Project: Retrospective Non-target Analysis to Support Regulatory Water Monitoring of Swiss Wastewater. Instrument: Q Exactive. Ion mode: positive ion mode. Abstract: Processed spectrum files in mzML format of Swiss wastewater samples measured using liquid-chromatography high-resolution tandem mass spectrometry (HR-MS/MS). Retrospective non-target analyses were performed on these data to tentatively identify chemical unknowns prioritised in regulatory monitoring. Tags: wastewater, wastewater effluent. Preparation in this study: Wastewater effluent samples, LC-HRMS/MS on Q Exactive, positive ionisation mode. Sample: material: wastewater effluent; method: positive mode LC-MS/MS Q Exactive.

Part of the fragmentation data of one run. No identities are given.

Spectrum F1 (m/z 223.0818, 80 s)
1. mz=61.9819 int=0.062
2. mz=76.1033 int=0.062
3. mz=116.0704 int=0.067
4. mz=148.1763 int=0.059
5. mz=149.0238 int=1.000
6. mz=149.0606 int=0.078
7. mz=177.1294 int=0.073
8. mz=179.1266 int=0.119
9. mz=205.1575 int=0.067

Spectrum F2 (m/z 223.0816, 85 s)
1. mz=58.0652 int=0.064
2. mz=109.1004 int=0.056
3. mz=121.1022 int=0.060
4. mz=149.0237 int=1.000
5. mz=153.0728 int=0.052
6. mz=176.9383 int=0.070

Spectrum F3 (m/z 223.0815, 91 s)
1. mz=69.9937 int=0.076
2. mz=91.0578 int=0.077
3. mz=105.1240 int=0.066
4. mz=107.8564 int=0.075
5. mz=120.0529 int=0.079
6. mz=140.1807 int=0.063
7. mz=144.9507 int=0.064
8. mz=149.0237 int=1.000
9. mz=176.9384 int=0.073
10. mz=191.0680 int=0.062
11. mz=197.0018 int=0.074

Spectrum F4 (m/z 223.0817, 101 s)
1. mz=58.0654 int=0.082
2. mz=70.9284 int=0.069
3. mz=87.0152 int=0.066
4. mz=149.0237 int=1.000
5. mz=176.9391 int=0.084
6. mz=177.0559 int=0.086
7. mz=179.1248 int=0.072

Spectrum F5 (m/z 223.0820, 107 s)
1. mz=58.0654 int=0.073
2. mz=106.1094 int=0.067
3. mz=119.0496 int=0.092
4. mz=149.0236 int=1.000
5. mz=182.9545 int=0.069

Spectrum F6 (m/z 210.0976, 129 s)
1. mz=52.9225 int=0.396
2. mz=99.9551 int=0.868
3. mz=124.0156 int=0.506
4. mz=166.0494 int=1.000
5. mz=170.0968 int=0.805
6. mz=194.0455 int=0.661

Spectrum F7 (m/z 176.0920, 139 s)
1. mz=84.9599 int=1.000
2. mz=102.9705 int=0.199
3. mz=113.9537 int=0.023
4. mz=117.9799 int=0.020
5. mz=120.9810 int=0.044
6. mz=121.0167 int=0.028
7. mz=125.9865 int=0.083
8. mz=130.0172 int=0.128
9. mz=130.0979 int=0.031
10. mz=143.9972 int=0.084
11. mz=148.0517 int=0.023
12. mz=157.9663 int=0.162
13. mz=157.9790 int=0.044
14. mz=158.0665 int=0.033

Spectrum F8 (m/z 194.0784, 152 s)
1. mz=56.9651 int=0.081
2. mz=62.9821 int=0.052
3. mz=84.9599 int=1.000
4. mz=102.9705 int=0.175
5. mz=107.9670 int=0.106
6. mz=129.9815 int=0.377
7. mz=135.0445 int=0.092
8. mz=147.9921 int=0.290
9. mz=161.9621 int=0.327
10. mz=175.9175 int=0.073
11. mz=175.9304 int=0.055
12. mz=176.0328 int=0.058
13. mz=179.9719 int=0.122
14. mz=179.9843 int=0.109

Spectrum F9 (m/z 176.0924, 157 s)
1. mz=56.9652 int=0.027
2. mz=84.9599 int=1.000
3. mz=90.9768 int=0.065
4. mz=102.9705 int=0.160
5. mz=107.9671 int=0.258
6. mz=112.0065 int=0.025
7. mz=120.9812 int=0.043
8. mz=125.9866 int=0.086
9. mz=130.0170 int=0.112
10. mz=133.9670 int=0.039
11. mz=143.9972 int=0.075
12. mz=158.0669 int=0.054
13. mz=161.9620 int=0.156
14. mz=176.0927 int=0.049

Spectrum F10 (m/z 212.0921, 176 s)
1. mz=56.9651 int=0.097
2. mz=62.9818 int=0.042
3. mz=80.9481 int=1.000
4. mz=107.9672 int=0.143
5. mz=147.0011 int=0.041
6. mz=160.0310 int=0.042
7. mz=175.9188 int=0.097
8. mz=179.9284 int=0.069
9. mz=183.9569 int=0.041
10. mz=184.1082 int=0.059
11. mz=193.9295 int=0.177
12. mz=194.0482 int=0.043
13. mz=197.9386 int=0.128
14. mz=212.0920 int=0.171

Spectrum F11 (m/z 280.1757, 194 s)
1. mz=57.0701 int=0.055
2. mz=58.0655 int=0.050
3. mz=58.0736 int=0.049
4. mz=84.9599 int=0.082
5. mz=149.0238 int=0.944
6. mz=150.0272 int=1.000
7. mz=158.9281 int=0.095
8. mz=176.9388 int=0.132
9. mz=189.9576 int=0.112
10. mz=203.9482 int=0.053
11. mz=203.9733 int=0.089
12. mz=207.9689 int=0.066
13. mz=221.9843 int=0.056
14. mz=233.9317 int=0.038

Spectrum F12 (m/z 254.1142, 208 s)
1. mz=54.0089 int=0.093
2. mz=84.9593 int=0.104
3. mz=98.9846 int=0.302
4. mz=104.1068 int=0.148
5. mz=124.0397 int=0.322
6. mz=164.0706 int=0.650
7. mz=188.0710 int=0.176
8. mz=189.9576 int=0.241
9. mz=208.0968 int=0.260
10. mz=217.9543 int=0.137
11. mz=218.0819 int=0.183
12. mz=236.0911 int=1.000
13. mz=240.0940 int=0.128

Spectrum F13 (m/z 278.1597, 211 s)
1. mz=84.9597 int=0.577
2. mz=113.9915 int=0.196
3. mz=151.1145 int=0.223
4. mz=152.0712 int=0.208
5. mz=158.9285 int=0.299
6. mz=204.9337 int=0.395
7. mz=214.9185 int=0.332
8. mz=232.9288 int=1.000
9. mz=250.9397 int=0.279
10. mz=260.1129 int=0.374
11. mz=261.1844 int=0.413

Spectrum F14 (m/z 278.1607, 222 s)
1. mz=72.0809 int=0.730
2. mz=84.9597 int=0.843
3. mz=96.0446 int=0.944
4. mz=111.8525 int=0.356
5. mz=125.0015 int=0.382
6. mz=130.9344 int=0.351
7. mz=176.9397 int=0.470
8. mz=183.0659 int=0.798
9. mz=204.9340 int=1.000
10. mz=232.9294 int=0.872
11. mz=260.1134 int=0.808
12. mz=261.0631 int=0.739
13. mz=261.1862 int=0.846

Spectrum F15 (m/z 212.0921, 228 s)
1. mz=92.0264 int=0.587
2. mz=94.0235 int=0.213
3. mz=125.0236 int=0.086
4. mz=126.0553 int=0.085
5. mz=128.0031 int=0.086
6. mz=130.0006 int=0.131
7. mz=148.0764 int=0.129
8. mz=152.0710 int=0.095
9. mz=166.0863 int=0.331
10. mz=176.0712 int=0.115
11. mz=182.0811 int=0.067
12. mz=194.0814 int=0.861
13. mz=195.0406 int=0.075
14. mz=212.0905 int=1.000

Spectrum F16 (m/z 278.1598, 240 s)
1. mz=139.0396 int=0.035
2. mz=151.0383 int=0.028
3. mz=152.0707 int=0.042
4. mz=183.0659 int=0.065
5. mz=188.0571 int=0.030
6. mz=202.0730 int=0.107
7. mz=204.0883 int=0.115
8. mz=204.9351 int=0.028
9. mz=214.0725 int=0.065
10. mz=227.8767 int=0.027
11. mz=232.0832 int=1.000
12. mz=260.0771 int=0.394
13. mz=260.1142 int=0.058
14. mz=261.1859 int=0.027

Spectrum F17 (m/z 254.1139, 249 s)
1. mz=71.8764 int=0.288
2. mz=98.9845 int=0.793
3. mz=104.1070 int=0.574
4. mz=148.0759 int=0.753
5. mz=150.0547 int=0.298
6. mz=152.8564 int=0.277
7. mz=159.9354 int=0.392
8. mz=178.0501 int=0.436
9. mz=180.0661 int=0.663
10. mz=190.0872 int=0.536
11. mz=208.0969 int=0.536
12. mz=218.0464 int=0.577
13. mz=218.0809 int=0.649
14. mz=236.0933 int=1.000

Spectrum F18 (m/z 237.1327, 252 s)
1. mz=84.9597 int=0.097
2. mz=130.9330 int=0.073
3. mz=158.9280 int=0.312
4. mz=160.0689 int=0.192
5. mz=160.9609 int=0.087
6. mz=176.9386 int=0.449
7. mz=186.9230 int=0.352
8. mz=190.9544 int=0.099
9. mz=194.9490 int=0.079
10. mz=204.9029 int=0.061
11. mz=204.9336 int=1.000
12. mz=218.9486 int=0.167
13. mz=219.0771 int=0.080
14. mz=222.9441 int=0.253

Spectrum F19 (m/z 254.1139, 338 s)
1. mz=98.9844 int=0.682
2. mz=104.1073 int=0.974
3. mz=105.1107 int=0.387
4. mz=136.0759 int=0.553
5. mz=150.0554 int=0.689
6. mz=152.0701 int=0.473
7. mz=190.0869 int=0.370
8. mz=192.0646 int=0.492
9. mz=192.1013 int=0.395
10. mz=195.1139 int=0.640
11. mz=208.0977 int=0.619
12. mz=209.1372 int=0.396
13. mz=236.0923 int=1.000
14. mz=240.0969 int=0.705

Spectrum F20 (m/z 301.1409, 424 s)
1. mz=92.0033 int=0.305
2. mz=107.8972 int=0.366
3. mz=109.0649 int=0.371
4. mz=121.0652 int=0.460
5. mz=144.1117 int=0.311
6. mz=153.0557 int=0.324
7. mz=212.9350 int=0.328
8. mz=243.1203 int=1.000

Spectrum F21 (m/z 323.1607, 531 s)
1. mz=50.0306 int=0.321
2. mz=81.0704 int=0.375
3. mz=83.0605 int=1.000
4. mz=84.0636 int=0.476
5. mz=96.0685 int=0.708
6. mz=103.0392 int=0.837
7. mz=124.1670 int=0.367
8. mz=134.0271 int=0.792
9. mz=149.0607 int=0.448
10. mz=217.1205 int=0.420
11. mz=238.0480 int=0.457
12. mz=307.1144 int=0.411
13. mz=307.8680 int=0.399

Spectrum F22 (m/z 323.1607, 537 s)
1. mz=65.0113 int=0.453
2. mz=80.9478 int=0.451
3. mz=83.0607 int=1.000
4. mz=96.0681 int=0.512
5. mz=100.0758 int=0.443
6. mz=103.0392 int=0.461
7. mz=177.0915 int=0.437
8. mz=244.3066 int=0.418

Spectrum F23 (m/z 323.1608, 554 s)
1. mz=83.0605 int=1.000
2. mz=84.0809 int=0.297
3. mz=96.0685 int=0.539
4. mz=121.0650 int=0.336
5. mz=181.0875 int=0.468
6. mz=230.8753 int=0.358
7. mz=308.7218 int=0.398

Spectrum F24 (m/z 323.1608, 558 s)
1. mz=83.0606 int=0.698
2. mz=90.9765 int=0.469
3. mz=91.0545 int=0.545
4. mz=96.0689 int=1.000
5. mz=159.8460 int=0.446
6. mz=176.0832 int=0.556
7. mz=185.0860 int=0.447
8. mz=217.1233 int=0.613
9. mz=252.1017 int=0.462
10. mz=310.8812 int=0.539

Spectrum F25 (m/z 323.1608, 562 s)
1. mz=72.0915 int=0.417
2. mz=83.0603 int=0.730
3. mz=86.0965 int=0.857
4. mz=96.0682 int=0.864
5. mz=126.0912 int=1.000
6. mz=206.7767 int=0.453

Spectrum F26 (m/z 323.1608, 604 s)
1. mz=71.0071 int=0.328
2. mz=83.0604 int=1.000
3. mz=86.0966 int=0.970
4. mz=89.0192 int=0.406
5. mz=91.0542 int=0.818
6. mz=96.0683 int=0.612
7. mz=128.9538 int=0.436
8. mz=149.0603 int=0.427
9. mz=149.8667 int=0.397
10. mz=233.1672 int=0.533
11. mz=307.1047 int=0.405

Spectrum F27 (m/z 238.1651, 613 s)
1. mz=58.0655 int=0.625
2. mz=90.0916 int=0.519
3. mz=118.0865 int=0.786
4. mz=120.0891 int=0.438
5. mz=122.0605 int=0.655
6. mz=146.0818 int=0.559
7. mz=150.1280 int=0.626
8. mz=174.0947 int=0.710
9. mz=178.0867 int=0.492
10. mz=192.1021 int=0.564
11. mz=192.1389 int=0.539
12. mz=210.1497 int=0.911
13. mz=220.0984 int=0.412
14. mz=220.1342 int=1.000

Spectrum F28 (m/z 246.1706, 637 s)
1. mz=58.0654 int=0.470
2. mz=97.0291 int=0.336
3. mz=115.0420 int=0.425
4. mz=141.0379 int=0.508
5. mz=202.0390 int=0.569
6. mz=217.0965 int=0.409
7. mz=230.0816 int=0.968
8. mz=230.1031 int=1.000
9. mz=243.0438 int=0.534

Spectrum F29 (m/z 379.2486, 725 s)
1. mz=59.0494 int=0.384
2. mz=80.9483 int=0.382
3. mz=83.0605 int=0.810
4. mz=121.0647 int=0.411
5. mz=149.0602 int=1.000
6. mz=160.8118 int=0.310
7. mz=184.0968 int=0.685
8. mz=185.1012 int=0.635

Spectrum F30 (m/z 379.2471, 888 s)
1. mz=73.0649 int=0.583
2. mz=80.9480 int=0.952
3. mz=81.0700 int=0.555
4. mz=83.0606 int=0.754
5. mz=95.0858 int=0.514
6. mz=96.0687 int=0.431
7. mz=98.0601 int=0.853
8. mz=102.0916 int=0.471
9. mz=121.0652 int=0.424
10. mz=126.0913 int=0.474
11. mz=149.0606 int=1.000
12. mz=198.1935 int=0.491
13. mz=361.2490 int=0.899
14. mz=379.2511 int=0.827

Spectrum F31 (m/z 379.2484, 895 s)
1. mz=62.9821 int=0.610
2. mz=69.0702 int=0.564
3. mz=80.9480 int=0.705
4. mz=81.0700 int=0.843
5. mz=83.0604 int=1.000
6. mz=83.0856 int=0.603
7. mz=89.0598 int=0.637
8. mz=95.0860 int=0.714
9. mz=96.0683 int=0.601
10. mz=98.0603 int=0.570
11. mz=107.0494 int=0.865
12. mz=133.0652 int=0.717
13. mz=149.0602 int=0.865
14. mz=303.0798 int=0.617

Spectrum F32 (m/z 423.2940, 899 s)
1. mz=67.9978 int=0.314
2. mz=69.9423 int=0.289
3. mz=80.9478 int=0.736
4. mz=90.9767 int=0.369
5. mz=106.0652 int=0.388
6. mz=107.0496 int=0.634
7. mz=111.0918 int=1.000
8. mz=133.0652 int=0.994
9. mz=149.0239 int=0.446
10. mz=149.0597 int=0.528
11. mz=329.0006 int=0.444

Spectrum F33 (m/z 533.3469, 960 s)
1. mz=71.0858 int=0.379
2. mz=80.9481 int=0.911
3. mz=89.0597 int=0.465
4. mz=125.0007 int=1.000
5. mz=129.0523 int=0.774
6. mz=139.0445 int=0.388
7. mz=149.0608 int=0.418
8. mz=153.9066 int=0.343
9. mz=385.1383 int=0.436
